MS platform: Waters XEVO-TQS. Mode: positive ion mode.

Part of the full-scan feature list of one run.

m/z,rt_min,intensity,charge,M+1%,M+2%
275.199,18.76,5.9e6,-,-,-
666.197,18.76,5.4e6,-,-,-
674.136,18.76,5.1e6,-,-,-
809.983,18.76,5.1e6,-,-,-
133.041,18.76,5.1e6,-,-,-
145.016,18.76,4.5e6,-,-,-
370.859,18.76,4.3e6,-,-,-
810.495,18.78,5.9e6,-,-,-
810.367,18.78,5.7e6,-,-,-
586.172,18.78,5.4e6,-,-,-
148.730,18.78,4.9e6,-,-,-
215.008,18.78,4.9e6,-,-,-
666.069,18.78,4.6e6,-,-,-
294.729,18.78,4.6e6,-,-,-
135.859,18.78,4.2e6,-,-,-
286.917,18.78,4.2e6,-,-,-
371.115,18.80,5.4e6,-,-,-
601.281,18.80,5.4e6,-,-,-
134.898,18.80,5.4e6,-,-,-
148.987,18.80,5.3e6,-,-,-
810.431,18.80,5.2e6,-,-,-
215.072,18.80,4.8e6,-,-,-
269.244,18.80,4.1e6,-,-,-
586.620,18.80,3.9e6,-,-,-
133.169,18.80,3.9e6,-,-,-
58.497,18.81,1.1e7,-,-,-
810.303,18.81,6.2e6,-,-,-
190.995,18.81,5.5e6,-,-,-
666.453,18.81,5.3e6,-,-,-
666.325,18.81,5.3e6,-,-,-
666.133,18.81,5.1e6,-,-,-
601.665,18.81,4.9e6,-,-,-
204.634,18.81,4.7e6,-,-,-
605.506,18.81,4.7e6,-,-,-
207.068,18.81,4.5e6,-,-,-
135.795,18.81,4.2e6,-,-,-
294.921,18.83,6.0e6,-,-,-
666.389,18.83,5.8e6,-,-,-
148.859,18.83,4.9e6,-,-,-
512.162,18.83,4.9e6,-,-,-
154.814,18.83,4.5e6,-,-,-
530.217,18.83,4.2e6,-,-,-
151.548,18.85,6.3e6,-,-,-
153.149,18.85,5.8e6,-,-,-
132.785,18.85,5.4e6,-,-,-
277.568,18.85,5.1e6,-,-,-
133.105,18.85,5.0e6,-,-,-
312.977,18.85,4.9e6,-,-,-
260.728,18.85,4.8e6,-,-,-
138.548,18.85,4.6e6,-,-,-
190.867,18.85,4.5e6,-,-,-
352.995,18.85,4.5e6,-,-,-
152.189,18.86,1.1e7,-,-,-
152.317,18.86,8.2e6,-,-,-
152.381,18.86,6.6e6,-,-,-
285.252,18.86,5.5e6,-,-,-
135.987,18.86,5.4e6,-,-,-
809.919,18.86,5.1e6,-,-,-
527.976,18.86,4.5e6,-,-,-
319.060,18.86,4.5e6,-,-,-
809.855,18.86,4.5e6,-,-,-
295.049,18.86,4.5e6,-,-,-
601.537,18.86,4.4e6,-,-,-
327.064,18.86,4.2e6,-,-,-
530.409,18.86,3.8e6,-,-,-
218.978,18.88,7.9e6,-,-,-
243.247,18.88,5.7e6,-,-,-
216.737,18.88,5.4e6,-,-,-
148.794,18.88,5.3e6,-,-,-
147.001,18.88,5.2e6,-,-,-
599.808,18.88,4.9e6,-,-,-
233.066,18.88,4.3e6,-,-,-
153.085,18.88,4.3e6,-,-,-
273.214,18.88,4.0e6,-,-,-
243.055,18.90,5.6e6,-,-,-
673.943,18.90,4.9e6,-,-,-
125.164,18.90,4.0e6,-,-,-
217.057,18.91,6.7e6,-,-,-
674.008,18.91,6.3e6,-,-,-
111.139,18.91,5.6e6,-,-,-
284.868,18.91,5.1e6,-,-,-
295.305,18.91,4.9e6,-,-,-
132.977,18.91,4.6e6,-,-,-
218.658,18.91,4.6e6,-,-,-
528.232,18.91,4.6e6,-,-,-
528.168,18.91,4.5e6,-,-,-
261.304,18.91,4.4e6,-,-,-
214.880,18.91,4.4e6,-,-,-
286.789,18.91,4.0e6,-,-,-
512.482,18.91,3.8e6,-,-,-
528.488,18.93,5.1e6,-,-,-
294.792,18.93,5.0e6,-,-,-
528.424,18.93,4.8e6,-,-,-
242.927,18.93,4.7e6,-,-,-
191.059,18.93,4.5e6,-,-,-
175.242,18.95,6.6e6,-,-,-
285.124,18.95,6.0e6,-,-,-
284.932,18.95,5.0e6,-,-,-
259.383,18.95,4.5e6,-,-,-
143.159,18.95,4.3e6,-,-,-
